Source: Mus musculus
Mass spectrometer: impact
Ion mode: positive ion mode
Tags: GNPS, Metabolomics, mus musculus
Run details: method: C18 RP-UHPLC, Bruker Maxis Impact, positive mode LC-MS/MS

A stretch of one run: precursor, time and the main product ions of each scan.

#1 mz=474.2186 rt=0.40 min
Product m/z: 132.1013, 86.0961, 133.1050, 145.0481, 127.0374
intensity: 9999, 3801, 1205, 322, 299

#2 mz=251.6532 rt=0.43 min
Product m/z: 195.1128, 167.1180, 125.0699, 98.0595, 175.1183, 196.1155, 84.0436, 194.1286, 122.0962, 154.0720, 70.0648, 168.1188, 116.0692, 158.0930
intensity: 9999, 2898, 2208, 931, 899, 884, 406, 375, 358, 339, 328, 255, 247, 204

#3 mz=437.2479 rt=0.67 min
Product m/z: 129.1016, 244.1658, 201.0864, 84.0806, 147.1119, 315.2034, 173.0924, 332.1273, 245.1690, 130.0860, 387.7133, 226.1561, 203.0841, 240.1335, 104.0524, 130.1029, 175.0891, 379.1999, 314.1163, 155.1175, 388.2140, 329.1826
intensity: 9999, 7226, 3003, 2727, 2438, 1970, 1566, 1360, 1315, 1251, 1189, 1127, 896, 871, 784, 759, 753, 680, 628, 584, 582, 518

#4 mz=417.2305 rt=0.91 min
Product m/z: 136.0753, 129.1015, 119.0491, 169.1335, 181.0972, 240.1356, 286.1759, 147.0432, 91.0538, 137.0771, 239.1504, 197.1291, 146.0913, 129.0647, 84.0426, 128.0815, 239.1132, 84.0818, 170.1371, 211.1188, 292.1299, 254.1487
intensity: 9999, 2807, 1376, 1363, 1095, 1083, 1078, 1033, 788, 787, 738, 620, 571, 512, 452, 445, 413, 365, 361, 355, 290, 279

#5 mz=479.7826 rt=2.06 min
Product m/z: 129.1030, 383.2082, 400.2344, 84.0821, 226.1196, 175.1211, 233.1321, 155.1193, 299.2105, 200.1409, 183.1488, 183.1152, 366.1803, 281.2003, 286.1567, 243.1463, 182.1296, 268.1466, 261.1289, 136.0755, 384.2021, 130.1052
intensity: 9999, 9174, 5336, 4624, 4502, 3928, 3335, 3095, 2995, 2455, 2308, 2121, 2041, 2008, 1948, 1708, 1648, 1648, 1627, 1488, 1407, 1401

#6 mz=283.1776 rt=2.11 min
Product m/z: 129.1036, 84.0823, 130.0885, 216.1376, 72.0816, 104.0522, 181.1021, 246.1845, 198.1243, 149.0126, 183.1519, 157.0989, 155.1191, 217.1416, 212.1459, 141.0681
intensity: 9999, 2524, 1531, 1257, 1194, 1183, 668, 621, 486, 399, 384, 344, 340, 324, 320, 309

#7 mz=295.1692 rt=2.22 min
Product m/z: 136.0768, 119.0501, 91.0552, 137.0798
intensity: 9999, 1711, 1163, 769

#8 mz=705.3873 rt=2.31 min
Product m/z: 200.1422, 705.3865, 228.1370, 312.1599, 329.1858, 183.1149, 499.2568, 687.3747, 311.1766, 478.2556, 482.2329, 588.3042, 272.1277, 171.0782, 570.2960, 481.2469, 553.2708, 343.1661, 398.2086, 290.1755, 173.0937, 361.1771
intensity: 9999, 7655, 6220, 5307, 4736, 3759, 3733, 2907, 2900, 2754, 2710, 2678, 2629, 2457, 2353, 2217, 2203, 2170, 2152, 2120, 1994, 1971

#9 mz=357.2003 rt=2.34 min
Product m/z: 183.1150, 182.1311, 138.0925, 200.1426, 155.1199, 210.1262, 83.0614, 132.1026, 84.0455, 184.1207, 72.0819, 101.0727, 86.0977, 341.2269, 228.1366, 211.1156, 129.0687, 231.1750, 110.0731
intensity: 9999, 7553, 3462, 2387, 2060, 1413, 1313, 1296, 1172, 978, 929, 683, 671, 663, 638, 574, 424, 388, 311

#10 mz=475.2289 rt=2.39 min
Product m/z: 227.1057, 199.1103, 201.1257, 150.0601, 326.1754, 228.1082, 249.1295, 70.0660, 200.1136, 183.1132, 475.2269, 229.1184, 327.1785, 102.0544, 202.1302, 72.0819, 158.0466, 211.1116
intensity: 9999, 9208, 2084, 2038, 1509, 1377, 1046, 1031, 1030, 830, 793, 669, 304, 265, 265, 262, 250, 226

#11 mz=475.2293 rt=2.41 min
Product m/z: 199.1104, 227.1055, 201.1254, 150.0600, 70.0662, 326.1757, 183.1149, 200.1133, 228.1093, 249.1306, 229.1204, 475.2274, 133.0319, 72.0808, 102.0560, 211.1107, 327.1769, 158.0458, 156.1021
intensity: 9999, 9438, 2761, 2035, 1784, 1578, 1166, 1114, 1110, 898, 618, 594, 306, 281, 251, 240, 225, 213, 203

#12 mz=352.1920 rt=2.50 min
Product m/z: 136.0770, 182.0836, 165.0566, 86.0972, 193.0996, 239.1056, 143.1201, 123.0455, 119.0500, 171.1127, 137.0794, 183.0874, 147.0446, 166.0603, 129.1037, 87.1015, 194.1023
intensity: 9999, 8095, 5512, 4155, 2888, 2717, 1027, 1002, 776, 768, 751, 751, 673, 478, 334, 328, 225

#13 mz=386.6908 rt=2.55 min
Product m/z: 227.1169, 136.0771, 244.1437, 379.2143, 165.0566, 209.1061, 185.0970, 228.1194, 119.0499, 123.0451, 70.0660, 157.0992, 182.0836, 137.0804, 245.1464, 115.0877, 147.0456, 380.2167, 138.0678, 91.0548, 275.1536, 112.0873
intensity: 9999, 7900, 5781, 2556, 1661, 1360, 1102, 1026, 936, 892, 888, 848, 787, 636, 612, 597, 501, 497, 449, 435, 420, 391

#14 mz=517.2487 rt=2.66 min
Product m/z: 242.1164, 188.0731, 224.1059, 313.1546, 205.0997, 157.0985, 285.1598, 517.2475, 185.0952, 276.1379, 167.0844, 145.0625, 159.0937, 243.1172, 70.0660, 216.1006, 189.0762, 206.1051, 420.1944, 314.1573, 286.1598, 331.1661
intensity: 9999, 7719, 6689, 6640, 6547, 5205, 4555, 4372, 3418, 2556, 2423, 2392, 2062, 1422, 1417, 1404, 1332, 1146, 1116, 1016, 834, 751

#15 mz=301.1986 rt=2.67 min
Product m/z: 120.0819, 287.1546, 103.0552, 121.0852, 112.0880, 157.1101, 70.0660, 185.1060, 245.1319, 228.1051, 166.0883, 84.0452, 288.1577, 115.0877, 140.0831, 286.1554, 98.0610
intensity: 9999, 1992, 1720, 875, 735, 690, 453, 445, 441, 438, 428, 366, 335, 331, 329, 298, 251

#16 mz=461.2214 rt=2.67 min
Product m/z: 143.1193, 216.0681, 262.0745, 237.0900, 136.0768, 86.0974, 171.1153, 165.0573, 279.1025, 182.0833, 129.1030, 287.1552, 286.1445, 87.0566, 191.0850, 250.1233, 228.1389, 233.0959, 296.1261, 120.0822, 450.2542, 198.0567
intensity: 9999, 3496, 3352, 2871, 2683, 2649, 2595, 1872, 1372, 1366, 834, 815, 812, 749, 710, 678, 603, 599, 587, 549, 476, 450

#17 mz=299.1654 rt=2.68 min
Product m/z: 120.0820, 103.0551, 287.1546, 121.0852, 112.0880, 157.1103, 70.0661, 228.1049, 84.0455, 185.1057, 166.0885, 245.1319, 140.0831, 115.0878, 98.0612, 288.1581, 286.1548
intensity: 9999, 1775, 1666, 866, 751, 587, 521, 427, 421, 411, 408, 384, 332, 319, 264, 254, 244

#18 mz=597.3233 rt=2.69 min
Product m/z: 597.3231, 287.1542, 450.2528, 304.1812, 120.0821, 433.2266, 277.1227, 276.1375, 451.2559, 294.1497, 288.1577, 322.1924, 245.1321, 416.2004, 415.2139, 286.1551, 165.1041, 305.1818, 434.2281, 432.2427, 231.1168, 166.0889
intensity: 9999, 2793, 2394, 1203, 1118, 992, 774, 688, 638, 509, 459, 429, 389, 341, 305, 286, 248, 233, 227, 212, 208, 206

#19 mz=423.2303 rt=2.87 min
Product m/z: 136.0769, 181.0995, 242.1533, 137.0804, 243.1378, 197.1310, 147.0454, 132.1032, 119.0501, 202.0888, 258.0795, 292.1333, 91.0552, 275.1068, 182.1025, 84.0453, 260.1642
intensity: 9999, 2319, 1730, 997, 994, 830, 661, 639, 542, 478, 400, 374, 306, 272, 245, 240, 215

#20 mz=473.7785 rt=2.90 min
Product m/z: 136.0769, 129.1035, 181.0997, 169.1360, 197.1308, 132.1034, 137.0802, 240.1387, 239.1538, 147.0458, 292.1332, 268.1708, 203.1422, 399.2661, 119.0502, 86.0977, 84.0452, 239.1179, 101.0723, 146.0945, 202.0886, 129.0672
intensity: 9999, 2293, 1941, 1913, 1470, 1236, 1157, 1078, 977, 839, 809, 792, 713, 685, 652, 461, 429, 377, 375, 332, 313, 299

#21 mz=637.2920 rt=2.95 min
Product m/z: 350.1760, 217.0849, 185.0943, 253.1217, 351.1786, 157.0990, 288.1233, 421.2138, 189.0900, 169.0988, 312.1237, 332.1659, 166.0877, 141.1033, 70.0660, 256.1330, 171.0784, 385.1782, 637.2924, 254.1237, 218.0885, 235.1108
intensity: 9999, 4274, 3479, 2654, 2145, 1714, 1505, 1428, 1078, 654, 633, 593, 549, 544, 535, 458, 454, 452, 442, 415, 399, 382

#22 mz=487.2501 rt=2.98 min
Product m/z: 136.0770, 181.0995, 292.1332, 129.1036, 407.1988, 390.1721, 226.1217, 147.0456, 137.0803, 119.0502, 240.1381, 293.1190, 182.0838, 239.1536, 404.2354, 120.0820, 165.0563, 198.1268, 91.0549, 115.0873, 369.1978, 387.2083
intensity: 9999, 1411, 1263, 1240, 1211, 1205, 1164, 1051, 1010, 792, 708, 654, 627, 603, 596, 526, 522, 413, 406, 393, 389, 366

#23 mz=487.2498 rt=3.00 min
Product m/z: 136.0770, 129.1033, 181.0997, 292.1334, 226.1216, 390.1721, 147.0458, 137.0802, 407.1987, 119.0502, 240.1379, 239.1532, 182.0837, 293.1187, 165.0564, 120.0817, 404.2347, 91.0550, 198.1265, 115.0875, 387.2080, 247.1107
intensity: 9999, 1427, 1291, 1151, 1105, 1088, 1080, 1053, 1031, 940, 735, 662, 596, 588, 533, 525, 501, 496, 468, 407, 382, 382

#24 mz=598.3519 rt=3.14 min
Product m/z: 186.0896, 158.0943, 285.1597, 183.1511, 456.2763, 226.1217, 211.1466, 312.1966, 141.0666, 268.1335, 456.7767, 175.1205, 583.3284, 129.1037, 286.1616, 187.0927, 272.1400, 159.0963, 199.1110, 267.1493, 181.0993, 70.0660
intensity: 9999, 7919, 5317, 3454, 2123, 2120, 1904, 1689, 1688, 1409, 1215, 1092, 912, 852, 807, 801, 713, 673, 673, 612, 541, 514

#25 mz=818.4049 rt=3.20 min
Product m/z: 818.4042, 493.2362, 326.1756, 245.1311, 494.2393, 169.1352, 197.1310, 249.1133, 217.1361, 475.2250, 622.2823, 346.1811, 396.1825, 570.3000, 671.3479, 457.2131, 423.2292, 120.0816, 327.1780, 328.1716, 623.2825, 221.1308
intensity: 9999, 9604, 3596, 2658, 2644, 2219, 2162, 2091, 1780, 1601, 1518, 1492, 1010, 881, 845, 701, 655, 646, 640, 619, 546, 512

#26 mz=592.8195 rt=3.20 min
Product m/z: 136.0769, 334.1809, 261.1478, 249.1625, 137.0797, 86.0973, 171.1151, 277.1585, 148.0623, 419.2712, 335.1845, 193.0995, 221.0945, 157.0990, 447.2665, 185.0941, 306.1854, 262.1537, 324.1615, 424.2093, 250.1641, 411.1932
intensity: 9999, 3156, 2118, 1163, 843, 696, 684, 637, 552, 542, 533, 494, 484, 392, 380, 328, 273, 249, 228, 221, 217, 215

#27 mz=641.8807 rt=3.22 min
Product m/z: 244.1323, 147.0778, 173.1307, 245.1353, 201.1257, 227.1058, 216.0995, 216.1373, 130.0511, 503.2523, 303.1346, 631.3483, 70.0659, 129.1031, 440.2563
intensity: 9999, 2368, 1346, 1267, 741, 614, 391, 357, 339, 287, 273, 272, 262, 245, 203

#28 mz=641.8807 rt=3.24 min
Product m/z: 244.1322, 147.0780, 173.1301, 245.1346, 201.1261, 227.1054, 130.0513, 216.1011, 70.0658, 216.1367, 129.1039, 503.2520, 303.1339, 416.2199, 631.3516, 530.2976, 398.2135, 440.2548, 86.0967
intensity: 9999, 2375, 1562, 1244, 882, 653, 608, 564, 487, 475, 423, 375, 323, 299, 293, 260, 241, 238, 233

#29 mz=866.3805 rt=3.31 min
Product m/z: 517.2480, 313.1553, 518.2510, 136.0772, 662.2880, 866.3806, 242.1171, 680.3129, 285.1600, 205.0999, 350.1400, 663.2900, 185.0943, 499.2321, 224.1062, 314.1586, 519.2519, 681.3154, 634.2919, 447.1940, 259.1438, 591.2498
intensity: 9999, 3423, 2929, 1850, 1593, 1221, 1169, 973, 889, 855, 835, 596, 573, 562, 533, 506, 435, 389, 382, 366, 359, 315

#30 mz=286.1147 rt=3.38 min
Product m/z: 163.0772, 164.0846, 197.0655, 135.0817, 149.0615, 165.0883, 123.0451, 155.0177, 179.0548, 151.0587, 141.0015, 169.0699, 198.0690, 107.0866, 117.0708, 124.0529, 136.0871, 139.0226, 127.0218, 145.0658, 157.0336
intensity: 9999, 8837, 5795, 2702, 933, 884, 874, 782, 736, 733, 685, 500, 467, 452, 361, 325, 288, 243, 231, 214, 205

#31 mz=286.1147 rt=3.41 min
Product m/z: 163.0771, 164.0848, 197.0656, 135.0817, 149.0612, 151.0587, 123.0448, 155.0175, 165.0886, 179.0544, 169.0704, 141.0001, 107.0867, 136.0890, 127.0226, 198.0700, 124.0522, 157.0331, 121.0660, 117.0704, 139.0224, 145.0650
intensity: 9999, 9486, 4719, 3147, 1188, 864, 862, 850, 846, 613, 438, 428, 424, 367, 359, 335, 330, 290, 281, 277, 263, 251

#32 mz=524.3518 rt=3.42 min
Product m/z: 169.1353, 197.1311, 185.1669, 213.1622, 312.1962, 310.2155, 116.0714, 170.1391, 198.1345, 215.1419, 211.1474, 70.0663, 313.1997, 311.2198, 86.0975, 409.2868, 214.1662, 186.1712, 183.1503, 157.0978, 381.2937, 72.0812
intensity: 9999, 7636, 2602, 2295, 1998, 1953, 1628, 1136, 1023, 959, 817, 734, 586, 446, 424, 366, 359, 300, 296, 290, 205, 201

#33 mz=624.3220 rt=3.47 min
Product m/z: 622.0332, 540.0094, 245.0787, 558.0211, 477.9922, 219.1347, 217.0821, 475.9959, 132.1022, 393.9734
intensity: 9999, 1097, 379, 377, 341, 300, 261, 244, 243, 235

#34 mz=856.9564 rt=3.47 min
Product m/z: 447.2120, 203.0863, 199.1087, 459.2479, 249.1095, 171.1141, 369.1799, 86.0969, 708.0561, 798.4398, 702.0510, 707.7225, 316.1717, 181.0984, 148.0607, 797.9400, 261.1460, 708.3922, 701.7176, 268.1308, 175.0916, 674.3748
intensity: 9999, 7719, 7187, 7118, 4729, 4672, 4267, 3784, 3650, 3576, 3518, 3420, 3374, 3320, 3012, 2986, 2863, 2851, 2844, 2356, 2353, 2330

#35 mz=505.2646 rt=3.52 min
Product m/z: 227.1008, 199.1060, 215.1373, 120.0788, 166.0851, 136.0742, 340.1844, 279.1688, 228.1046, 70.0647, 200.1077, 86.0949, 243.1328, 197.1272, 287.1469, 505.2601, 217.1296, 129.0998, 102.0530, 288.1530, 216.1369, 137.0770
intensity: 9999, 8876, 2741, 1861, 1861, 1529, 1510, 1254, 1127, 1102, 1094, 1029, 853, 792, 727, 722, 460, 424, 392, 381, 369, 359

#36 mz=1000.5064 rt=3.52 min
Product m/z: 860.4486, 860.7850, 860.1151, 219.1318, 708.0443, 798.4286, 203.0838, 707.7117, 797.9290, 861.1179, 701.7078, 702.0424, 306.1634, 189.0848, 500.2322, 708.3767, 435.2048, 316.1660, 769.4214, 86.0955, 199.1058, 429.1949
intensity: 9999, 8149, 8002, 7709, 6362, 6249, 6044, 5771, 4936, 4931, 4826, 4497, 4253, 4133, 3772, 3657, 3574, 3418, 3298, 3213, 3144, 2905

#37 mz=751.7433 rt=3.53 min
Product m/z: 203.0824, 233.1470, 175.0883, 86.0952, 640.3473, 329.1790, 216.0956, 626.3682, 199.1049, 226.1163, 215.1383, 626.8705, 188.1006, 187.1431, 316.1678, 129.1006, 640.8479, 745.7392, 426.2303, 347.1897, 330.1638, 583.8101
intensity: 9999, 6259, 4804, 4245, 4187, 3711, 3037, 2907, 2610, 2428, 2398, 2381, 2087, 2080, 2070, 2016, 2007, 1913, 1876, 1830, 1815, 1815

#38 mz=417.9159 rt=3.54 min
Product m/z: 136.0736, 129.1001, 230.1471, 329.2146, 239.1475, 256.1642, 233.1258, 275.1466, 235.1412, 311.2040, 84.0796, 70.0641, 254.1468, 321.1531, 112.0851, 261.1208, 137.0765, 86.0950, 212.1364, 369.2456, 295.1618, 115.0846
intensity: 9999, 7363, 3300, 3205, 2881, 2080, 2019, 1633, 1478, 1472, 1433, 1431, 1346, 1049, 1010, 1007, 951, 938, 932, 900, 765, 754

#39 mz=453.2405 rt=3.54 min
Product m/z: 435.2668, 322.1838, 305.1573, 216.0947, 200.1368, 157.0585, 288.1992, 253.1629, 244.0896, 86.0954, 102.0534, 199.0686, 175.1165, 227.0634, 120.0785, 171.0743, 181.0580, 401.2842, 87.0535, 436.2700, 228.1309, 112.0853
intensity: 9999, 9125, 7538, 7338, 6943, 6137, 5864, 5585, 5317, 4936, 4516, 4379, 3930, 3825, 3537, 3444, 3444, 3379, 2942, 2778, 2697, 2663

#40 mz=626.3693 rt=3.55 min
Product m/z: 129.1001, 230.1472, 329.2147, 256.1625, 261.1197, 623.0253, 442.2964, 233.1261, 311.2042, 626.3692, 369.2453, 330.2177, 499.2605, 231.1504, 212.1370, 516.2860, 136.0741, 84.0797, 130.1021, 360.1894, 414.3039, 341.2513
intensity: 9999, 6606, 6191, 2323, 2106, 2101, 1831, 1786, 1736, 1697, 1615, 1234, 1085, 993, 987, 843, 785, 774, 705, 699, 686, 640

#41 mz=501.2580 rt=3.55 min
Product m/z: 136.0737, 120.0790, 287.1466, 304.1730, 432.2300, 404.2361, 197.1262, 276.1547, 242.1471, 415.2043, 132.0997, 137.0764, 243.1307, 357.6864, 288.1507, 101.0684, 215.1368, 181.0949, 84.0425, 305.1732, 387.2092, 292.1252
intensity: 9999, 5629, 4868, 3156, 2607, 1755, 1721, 1568, 1418, 1310, 1248, 1196, 1150, 1072, 1042, 997, 997, 911, 879, 815, 780, 746

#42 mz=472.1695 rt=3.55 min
Product m/z: 130.0476, 197.0607, 240.1023, 136.0743, 167.0142, 163.0729, 223.0757, 164.0796, 129.1008, 84.0430, 120.0785, 70.0640, 112.0376, 343.1275, 233.1252, 397.1371, 451.2575, 437.2449, 434.2313, 198.0632, 86.0942, 235.1411
intensity: 9999, 7460, 4250, 3750, 3127, 2824, 2417, 2387, 2162, 2097, 1961, 1882, 1545, 1505, 1490, 1352, 1235, 1206, 1194, 1165, 1114, 1059

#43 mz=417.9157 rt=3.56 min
Product m/z: 136.0734, 129.1002, 230.1469, 329.2143, 239.1475, 256.1639, 233.1253, 275.1468, 235.1416, 70.0642, 254.1455, 311.2028, 84.0793, 86.0952, 137.0760, 112.0850, 321.1503, 212.1372, 261.1207, 91.0524, 119.0465, 295.1607
intensity: 9999, 7680, 3137, 2600, 2483, 2108, 2019, 1496, 1398, 1315, 1302, 1250, 1216, 1047, 976, 961, 948, 890, 863, 807, 754, 712

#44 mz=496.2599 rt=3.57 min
Product m/z: 227.0992, 141.0999, 217.1305, 204.1316, 351.1994, 120.0784, 326.1682, 199.1053, 169.0945, 245.1255, 70.0641, 129.1001, 110.0687, 374.1668, 450.2648, 147.1116, 228.1028, 473.2326, 218.1341, 231.1199, 188.0691, 201.1205
intensity: 9999, 5082, 4951, 4611, 4289, 4279, 3891, 3481, 3259, 2561, 2143, 2093, 1648, 1544, 1416, 1369, 1238, 1128, 1108, 1107, 1053, 1025

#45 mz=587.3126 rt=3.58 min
Product m/z: 436.2254, 266.1225, 584.3378, 437.2266, 408.2278, 323.1429, 110.0697, 226.1144, 175.1151, 355.1569, 86.0942, 244.0898, 228.1310, 155.0887, 249.0963, 515.3235, 187.1046, 115.0855, 395.6926, 84.0429, 324.1454, 253.1619
intensity: 9999, 3737, 3169, 3078, 2883, 2788, 2673, 2472, 2342, 1900, 1883, 1754, 1532, 1490, 1244, 1237, 1220, 1213, 1176, 1142, 1120, 1086

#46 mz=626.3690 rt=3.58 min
Product m/z: 623.0240, 129.1000, 230.1470, 624.0292, 329.2148, 261.1216, 136.0726, 541.0023, 233.1263, 442.2967, 626.3678, 86.0952, 311.2031, 256.1604, 120.0820, 212.1408, 478.9836, 70.0639, 559.0100, 499.2621, 231.1476, 622.0208
intensity: 9999, 3420, 2885, 2722, 1929, 1507, 1332, 1031, 892, 889, 736, 727, 680, 658, 513, 504, 457, 454, 449, 446, 443, 443

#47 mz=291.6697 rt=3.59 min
Product m/z: 120.0783, 253.1623, 185.1002, 112.0849, 259.1510, 103.0525, 121.0817, 194.1152, 70.0642, 86.0946, 211.1405, 270.1892, 254.1647, 115.0840, 166.0835, 217.1309, 143.0778, 138.0633, 183.1463, 157.1064, 276.1775, 172.1089
intensity: 9999, 3908, 1213, 1160, 1066, 986, 912, 858, 674, 627, 619, 496, 461, 413, 388, 322, 319, 315, 254, 249, 248, 234

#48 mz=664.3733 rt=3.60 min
Product m/z: 199.1776, 227.1722, 86.0949, 300.1512, 413.2339, 284.1928, 488.2751, 385.2395, 187.0683, 664.3729, 171.1099, 200.1805, 374.2344, 587.3438, 229.0903, 658.3788, 471.2490, 228.1754, 414.2368, 489.2788, 260.1937, 301.1543
intensity: 9999, 4677, 3930, 3825, 3176, 2773, 2541, 1667, 1477, 1449, 1385, 1350, 1302, 1271, 1140, 1036, 1000, 792, 748, 745, 722, 688

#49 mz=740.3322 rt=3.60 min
Product m/z: 407.1868, 188.0676, 415.2281, 226.1156, 183.1464, 205.0938, 211.1411, 408.1902, 318.1769, 159.0886, 219.1096, 390.1603, 416.2320, 310.1349, 520.2684, 198.1204, 292.1240, 70.0639, 293.1097, 581.7484, 256.0876, 738.3748
intensity: 9999, 5336, 4299, 3589, 3266, 2885, 2724, 2114, 1532, 1339, 1246, 1218, 1215, 1131, 968, 873, 737, 719, 666, 630, 622, 610

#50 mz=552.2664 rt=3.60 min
Product m/z: 136.0732, 299.1344, 183.1465, 327.1292, 182.0786, 293.1098, 268.1618, 211.1407, 351.1986, 292.1242, 165.0520, 300.1378, 247.1037, 137.0765, 101.0692, 328.1333, 369.2082, 426.1956, 141.0630, 269.1203, 333.1037, 230.1111
intensity: 9999, 4816, 2568, 2446, 1766, 1438, 1391, 1311, 1173, 1016, 986, 951, 899, 853, 562, 561, 561, 431, 421, 349, 349, 344

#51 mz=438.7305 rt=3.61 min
Product m/z: 136.0733, 188.0677, 110.0694, 231.1202, 129.1002, 86.0945, 146.0569, 226.1532, 70.0635, 120.0782, 84.0792, 102.0520, 288.1993, 175.1170, 159.0883, 181.1299, 183.1472, 254.1525, 84.0419, 211.1402, 112.0854, 386.2359
intensity: 9999, 9594, 7538, 5351, 5161, 3774, 3669, 3418, 3337, 2680, 2468, 2468, 2400, 2119, 2087, 1993, 1843, 1800, 1618, 1575, 1518, 1474

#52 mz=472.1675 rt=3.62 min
Product m/z: 130.0472, 197.0597, 223.0748, 163.0723, 240.1011, 164.0794, 343.1261, 306.1114, 112.0373, 251.0699, 397.1372, 84.0426, 198.0630, 131.0496, 167.0134, 224.0775, 129.0632, 241.1039, 177.0292, 229.1513, 147.0729, 179.0486
intensity: 9999, 6913, 4204, 3462, 2470, 2010, 1465, 1338, 1335, 1260, 1194, 990, 881, 788, 648, 586, 578, 478, 477, 355, 334, 332

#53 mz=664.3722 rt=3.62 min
Product m/z: 199.1770, 227.1721, 300.1511, 86.0945, 488.2761, 413.2335, 284.1915, 374.2342, 229.0894, 187.0689, 385.2393, 171.1098, 664.3745, 200.1815, 587.3430, 471.2482, 129.0997, 260.1913, 216.0942, 272.1554, 658.3733, 147.1095
intensity: 9999, 6035, 5405, 5141, 3098, 2956, 2954, 1864, 1863, 1788, 1588, 1575, 1572, 1559, 1324, 1315, 1289, 1226, 1189, 1155, 1125, 892

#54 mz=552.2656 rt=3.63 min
Product m/z: 136.0728, 299.1343, 183.1467, 327.1292, 211.1411, 293.1098, 182.0792, 351.1974, 268.1619, 300.1371, 292.1249, 247.1039, 137.0771, 165.0521, 369.2085, 101.0686, 120.0787, 328.1335, 197.1251, 141.0635, 426.2001, 352.2023
intensity: 9999, 4318, 2527, 1992, 1476, 1394, 1293, 1267, 1089, 915, 798, 720, 643, 592, 461, 460, 417, 378, 348, 309, 295, 294

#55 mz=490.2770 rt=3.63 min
Product m/z: 120.0783, 226.1151, 191.1145, 219.1092, 389.1753, 86.0949, 198.1209, 136.0736, 231.1217, 115.0838, 147.1106, 423.2530, 121.0819, 227.1168, 110.0683, 264.1306, 260.1927, 390.1785, 129.0988, 70.0633, 130.0844, 102.0518
intensity: 9999, 5673, 3364, 2700, 2440, 1958, 1826, 1527, 1184, 1137, 1070, 1044, 1025, 975, 948, 771, 698, 662, 657, 598, 593, 561

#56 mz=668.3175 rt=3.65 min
Product m/z: 358.1914, 227.0986, 199.1040, 359.1946, 243.1297, 283.1395, 136.0728, 120.0781, 261.1393, 311.1334, 228.1016, 340.1805, 521.2509, 284.1428, 70.0639, 200.1067, 360.1967, 244.1329, 245.1096
intensity: 9999, 4345, 2602, 2068, 1617, 1455, 1417, 1013, 842, 502, 486, 470, 437, 320, 277, 262, 245, 220, 204

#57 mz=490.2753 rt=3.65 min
Product m/z: 120.0778, 226.1147, 110.0685, 86.0940, 231.1206, 191.1146, 115.0834, 219.1093, 198.1207, 84.0425, 389.1726, 136.0723, 70.0634, 228.1286, 244.0882, 365.2227, 251.1513, 431.9201, 102.0535, 183.1458, 129.0991, 246.1614
intensity: 9999, 7187, 4365, 4316, 4033, 2600, 2370, 2245, 2018, 1969, 1969, 1858, 1643, 1555, 1494, 1474, 1459, 1459, 1437, 1374, 1360, 1317

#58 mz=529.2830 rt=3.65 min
Product m/z: 136.0726, 120.0782, 129.0992, 165.0512, 182.0771, 183.1457, 292.1237, 293.1092, 244.1247, 247.1028, 207.1090, 444.2417, 226.1144, 86.0945, 84.0428, 478.2221, 511.7773, 101.0686, 235.1031, 519.7921, 331.1542, 119.0470
intensity: 9999, 9374, 5732, 4189, 4111, 3254, 2486, 2240, 2007, 1910, 1769, 1639, 1391, 1247, 1184, 1155, 1139, 1098, 1079, 1032, 1031, 927

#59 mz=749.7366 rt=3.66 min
Product m/z: 147.0729, 233.1234, 260.1565, 261.1194, 130.0466, 284.1197, 86.0945, 136.0729, 424.1805, 211.1409, 183.1447, 129.0985, 514.2781, 374.2015, 625.3230, 495.2148, 397.2001, 70.0640, 749.7399, 625.6548, 623.3047, 425.1793
intensity: 9999, 7304, 6415, 5390, 4917, 4790, 4233, 4228, 4196, 3650, 3596, 2556, 2469, 2264, 1981, 1854, 1842, 1595, 1595, 1554, 1529, 1444

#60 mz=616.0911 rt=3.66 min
Product m/z: 180.0989, 86.0944, 355.1537, 226.1149, 516.2739, 565.8094, 181.1005, 244.0875, 549.6378, 516.7759, 228.1314, 136.0729, 549.9731, 519.3038, 132.0988, 110.0698, 436.2188, 129.0994, 102.0528, 231.1183, 451.7556, 183.1083
intensity: 9999, 8813, 7992, 6874, 5869, 5483, 5317, 4731, 4719, 4558, 4045, 3891, 3891, 3879, 3552, 3427, 3415, 3366, 3330, 3330, 3298, 3230

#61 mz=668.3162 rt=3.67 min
Product m/z: 358.1906, 227.0980, 199.1037, 359.1937, 243.1291, 136.0724, 283.1387, 120.0778, 261.1384, 228.1010, 311.1328, 340.1802, 70.0636, 521.2501, 284.1418, 200.1065, 244.1318, 360.1952, 245.1092
intensity: 9999, 4917, 3186, 2069, 2001, 1861, 1784, 1225, 990, 591, 535, 532, 426, 419, 366, 316, 267, 250, 249

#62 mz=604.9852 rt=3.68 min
Product m/z: 136.0725, 181.0931, 155.0777, 268.1604, 183.1447, 464.7433, 530.3298, 292.1227, 351.1963, 240.1660, 127.0831, 175.1159, 211.1394, 465.2468, 137.0752, 159.0877, 339.2314, 266.1079, 275.0973, 256.1389, 129.0994, 367.2260
intensity: 9999, 3508, 3247, 2263, 1886, 1507, 1450, 1396, 1374, 1359, 1120, 1111, 1019, 1011, 901, 870, 804, 768, 759, 751, 738, 689

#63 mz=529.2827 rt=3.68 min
Product m/z: 120.0775, 136.0722, 229.1500, 129.0993, 165.0510, 182.0779, 183.1462, 155.0781, 292.1234, 127.0836, 244.1246, 226.1147, 207.1085, 247.1032, 84.0416, 293.1099, 86.0942, 444.2430, 331.1551, 70.0632, 101.0692, 211.1389
intensity: 9999, 9638, 6367, 5952, 4157, 4033, 2954, 2678, 2673, 2019, 1971, 1940, 1938, 1925, 1902, 1880, 1844, 1439, 1216, 1214, 1208, 1162
